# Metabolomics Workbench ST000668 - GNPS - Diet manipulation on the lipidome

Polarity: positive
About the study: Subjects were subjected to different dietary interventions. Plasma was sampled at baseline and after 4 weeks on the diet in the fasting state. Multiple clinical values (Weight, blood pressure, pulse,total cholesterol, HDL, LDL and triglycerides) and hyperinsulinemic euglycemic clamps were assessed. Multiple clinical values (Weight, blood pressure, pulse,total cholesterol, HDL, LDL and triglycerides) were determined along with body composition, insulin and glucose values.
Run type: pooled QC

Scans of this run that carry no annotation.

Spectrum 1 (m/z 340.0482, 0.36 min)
strong (>30%): 162.1116
medium (5-30%): 162.0486 176.0052 176.0624 198.0965 220.0623 331.0364 336.1588 338.1438
weak (<5%): 132.0792 164.0301 176.0787 212.8433 220.0314 305.1591 313.2731

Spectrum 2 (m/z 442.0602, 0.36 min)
strong (>30%): 162.1109 176.0672
medium (5-30%): 112.8965 136.9397 160.0329 162.1335 198.0952 220.0607 277.8976 287.0546 331.1587 331.1774 340.0605
weak (<5%): 140.0722 181.0262 186.9945 220.0376 224.0291

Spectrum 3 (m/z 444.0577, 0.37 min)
strong (>30%): 162.1122
medium (5-30%): 114.8902 160.0355 162.0451 164.0292 176.0647 191.0343 198.0944 260.9262 272.7934 276.9020 277.9034 280.0946 331.0611 340.0656 383.9725 441.9136
weak (<5%): 112.8924 138.9404 140.0715 180.0827 195.9777 244.9444 331.0483 331.2024

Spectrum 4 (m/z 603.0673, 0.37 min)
strong (>30%): 162.1118
medium (5-30%): 112.8964 114.8941 136.9382 160.0356 162.0495 176.0047 176.0639 198.0945 260.9182 261.9303 275.0662 276.9005 277.9015 279.8975 280.0828 292.8756 294.8738 301.9452 305.0655 331.1587 331.2152 441.9033 442.3217 443.9135 443.9647 482.8884 505.0611

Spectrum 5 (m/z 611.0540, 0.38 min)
strong (>30%): 260.9274 276.9008 284.9702 292.8761 300.9439 440.9075 522.9083 604.9111
medium (5-30%): 136.9382 202.9674 218.9438 234.9172 268.8294 270.8296 294.8719 316.9210 332.8917 414.8950 424.9328 446.9730 448.9766 464.9516 506.9429 510.7630 512.8680 605.2203 608.7420 608.9162

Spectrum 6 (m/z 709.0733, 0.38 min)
strong (>30%): 218.9415 234.9148 260.9288 276.9000 284.9730 292.8753 294.8722 300.9460 307.0121 316.9202 440.9062 506.9282 512.8730 522.9081 604.9129 610.8477 611.3368
medium (5-30%): 136.9388 270.8268 278.8972 332.8950 414.9010 424.9346 448.9797 450.8020 464.9468 604.7525 608.9113

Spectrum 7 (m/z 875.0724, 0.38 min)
strong (>30%): 218.9425 234.9155 276.8999 284.9716 292.8733 294.8704 300.9454 316.9204 332.8938 440.9044 448.9746 464.9499 522.9117 530.9806 546.9521 604.9113 694.8275 710.9613 776.8337
medium (5-30%): 260.9272 268.8302 307.0111 480.9225 512.8757 530.8149 596.8704 610.8492 709.4515

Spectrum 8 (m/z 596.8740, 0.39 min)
strong (>30%): 138.9376 202.9689 218.9417 236.9141 268.9973 284.9716 292.8756 316.9193 318.9174 448.9772 498.8961 530.9789 596.8712
medium (5-30%): 136.9397 186.9943 220.9408 234.9159 268.8301 276.9014 300.9460 334.8915 366.9745 398.9196 400.9200 416.8939 432.8373 433.0024 496.8998

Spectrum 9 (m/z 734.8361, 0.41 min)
strong (>30%): 218.9430 234.9167 292.8750 316.9193 332.8937 496.8987 554.8543 594.8748 692.8488 734.8376
medium (5-30%): 136.9393 276.9013 294.8724 300.9462 398.9229 414.8973 456.8815 472.8546 480.9259 512.8726 538.8851 556.8565 570.8289 578.8997 610.8533 636.8607 652.8323 654.8304

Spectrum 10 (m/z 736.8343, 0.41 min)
strong (>30%): 218.9420 234.9166 292.8755 294.8727 300.9460 316.9197 332.8932 398.9210 456.8805 496.8997 554.8571 556.8539 594.8737 692.8533 734.8354 736.8370
medium (5-30%): 276.9014 414.8948 458.8779 472.8532 474.8546 480.9239 512.8726 538.8854 540.8812 636.8683 638.8610 654.8331

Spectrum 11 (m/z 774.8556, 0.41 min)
strong (>30%): 300.9450 316.9190 480.9225 496.8984 578.8994 594.8752 676.8769 774.8533
medium (5-30%): 136.9391 218.9423 234.9156 292.8752 294.8717 332.8929 398.9219 414.8943 456.8808 472.8519 512.8712 554.8558 556.8529 570.8300 610.8467 636.8612 638.8558 692.8511 734.8336 736.8335

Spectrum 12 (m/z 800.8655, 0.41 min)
strong (>30%): 218.9422 234.9161 300.9452 316.9190 480.9261 496.8993 578.9014 594.8751 774.8547
medium (5-30%): 136.9399 292.8745 332.8936 382.9429 398.9215 414.8949 456.8826 472.8488 512.8729 538.8893 554.8533 610.8466 636.8613 676.8762 692.8531 702.8824 734.8325 736.8351 800.8632

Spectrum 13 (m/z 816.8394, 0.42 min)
strong (>30%): 218.9411 292.8748 300.9446 316.9190 480.9247 496.8977 578.9011 594.8742 676.8749 774.8571 800.8619 816.8406
medium (5-30%): 234.9162 276.9008 332.8935 398.9216 414.8963 456.8819 472.8531 512.8751 538.8842 554.8539 562.9263 620.8847 636.8594 692.8499 718.8632 736.8347

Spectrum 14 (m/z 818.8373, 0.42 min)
strong (>30%): 292.8743 300.9442 316.9187 456.8808 480.9213 496.8968 538.8823 578.9006 594.8741 636.8577 774.8510 800.8619 816.8409 818.8436
medium (5-30%): 218.9434 234.9152 276.9009 294.8723 332.8945 398.9201 414.8990 512.8747 554.8595 556.8596 562.9291 620.8879 676.8724 718.8550

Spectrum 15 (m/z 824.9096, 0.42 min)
strong (>30%): 300.9448 316.9202 464.9497 480.9253 562.9266 644.9312 824.9100
medium (5-30%): 218.9413 234.9173 284.9705 292.8735 294.8724 332.8930 382.9480 398.9216 414.8995 456.8805 496.8986 538.8796 546.9517 578.9004 594.8764 660.9036 676.8745 726.9345 774.8541 816.8375 818.8382

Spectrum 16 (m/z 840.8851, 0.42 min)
strong (>30%): 300.9458 316.9205 398.9216 464.9498 480.9258 496.8994 562.9274 578.9012 644.9294 660.9027 742.9048 824.9105 840.8834
medium (5-30%): 136.9391 218.9417 234.9157 284.9702 292.8759 332.8961 382.9466 414.8953 546.9523 594.8781 676.8764 726.9313 774.8531 816.8320 818.8414

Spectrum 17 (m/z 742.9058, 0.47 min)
strong (>30%): 218.9422 300.9460 316.9188 318.9172 398.9270 464.9490 480.9289 546.9515 562.9238
medium (5-30%): 176.8749 202.9707 220.9407 234.9155 236.9164 284.9707 292.8750 382.9489 416.8848 425.1359 448.9910 482.9190 482.9335 496.9043 563.2577 580.8964 644.9232 644.9514 742.9125

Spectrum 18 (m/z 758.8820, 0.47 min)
strong (>30%): 218.9416 300.9449 302.9410 316.9201 464.9480 480.9203 546.9553 562.9286 581.3325
medium (5-30%): 202.9703 234.9144 284.9709 318.9145 382.9453 398.9197 400.9105 414.8938 416.8847 425.1303 482.9206 482.9359 496.8962 520.8563 546.7838 563.3414 578.9307 580.8713 644.9373

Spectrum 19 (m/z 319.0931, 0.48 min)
strong (>30%): 136.9406 138.9388 319.0970
medium (5-30%): 220.9584

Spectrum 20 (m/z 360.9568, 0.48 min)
strong (>30%): 136.9381 138.9383 278.9586 319.0944
medium (5-30%): 94.9306 176.8734 176.9325 180.9624 189.1620 192.9124 214.1741 218.9453 220.9433 222.0307 236.0494 236.9148 242.1895 260.9348 262.9833 274.9053 274.9194 301.2216 318.9164
weak (<5%): 120.9761 160.9034

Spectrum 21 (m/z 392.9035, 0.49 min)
strong (>30%): 136.9401 319.0948 387.1806
medium (5-30%): 114.8989 138.9386 147.0648 176.8809 207.0273 267.1197 274.9082 278.8989 278.9436 278.9532 294.9261 319.0480 319.1514 319.2227 360.9572 361.1253 361.1591 361.1910 387.1314 387.1501 387.2404
weak (<5%): 160.8987 220.9385 236.9210 361.1762

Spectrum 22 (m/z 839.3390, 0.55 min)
strong (>30%): 425.1356 453.1658
medium (5-30%): 839.3392
weak (<5%): 451.7216 463.2664

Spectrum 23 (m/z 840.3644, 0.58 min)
strong (>30%): 453.1663 454.1706 579.3491
medium (5-30%): 425.1345 426.1382 437.1919

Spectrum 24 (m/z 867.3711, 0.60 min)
strong (>30%): 453.1651 867.3662
medium (5-30%): 451.7218 454.0577 454.0782 454.2434 454.3777 454.4092 454.5539 454.7200 454.8795 455.0561
weak (<5%): 415.2095 454.2893 455.1934 455.3791

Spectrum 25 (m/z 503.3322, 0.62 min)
strong (>30%): 88.1126 415.2090 460.2675 473.2644
medium (5-30%): 89.1157 281.1364 454.1690
weak (<5%): 119.0838 279.2368 295.1133 397.2026 417.2187 500.7072

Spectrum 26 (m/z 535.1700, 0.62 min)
strong (>30%): 453.1652 460.2664 473.2623 502.3152 503.3180
medium (5-30%): 415.2082 454.1674 516.3293
weak (<5%): 281.1381 397.1962 437.1885 451.7071 503.1870 516.2840

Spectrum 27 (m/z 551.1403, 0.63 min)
strong (>30%): 453.1662 502.3137
medium (5-30%): 415.2095 454.1692 460.2674 473.2606 503.3184 516.3259
weak (<5%): 437.1918 516.3439 535.1605 535.1869 535.3180 551.1448

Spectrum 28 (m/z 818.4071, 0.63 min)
strong (>30%): 415.2100 432.2376 453.1664 502.3145
medium (5-30%): 119.0854 387.1792 404.2058 460.2676 473.2622 503.3176 516.3304 551.3214 818.4091
weak (<5%): 135.0794 267.1223 281.1360 437.1899 437.2042 451.7223 454.1660 503.2780 535.1677 535.3492 551.1418

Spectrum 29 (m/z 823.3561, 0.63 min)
strong (>30%): 415.2106 432.2373 437.1923 453.1662
medium (5-30%): 387.1816 404.2057 409.1604 460.2704 473.2641 502.3150 503.3185 516.3308 818.4094 823.3648
weak (<5%): 119.0859 135.0786 281.1381 397.2012 409.2290 413.9435 454.1680 491.1218 503.2756 535.1464 535.1687 535.3303 551.1403 551.3165

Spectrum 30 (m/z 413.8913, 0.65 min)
strong (>30%): 201.0540 286.1437
medium (5-30%): 135.0431 143.0481 171.0436 173.0589
weak (<5%): 115.0538 119.0839 135.0786 151.0987 159.0416
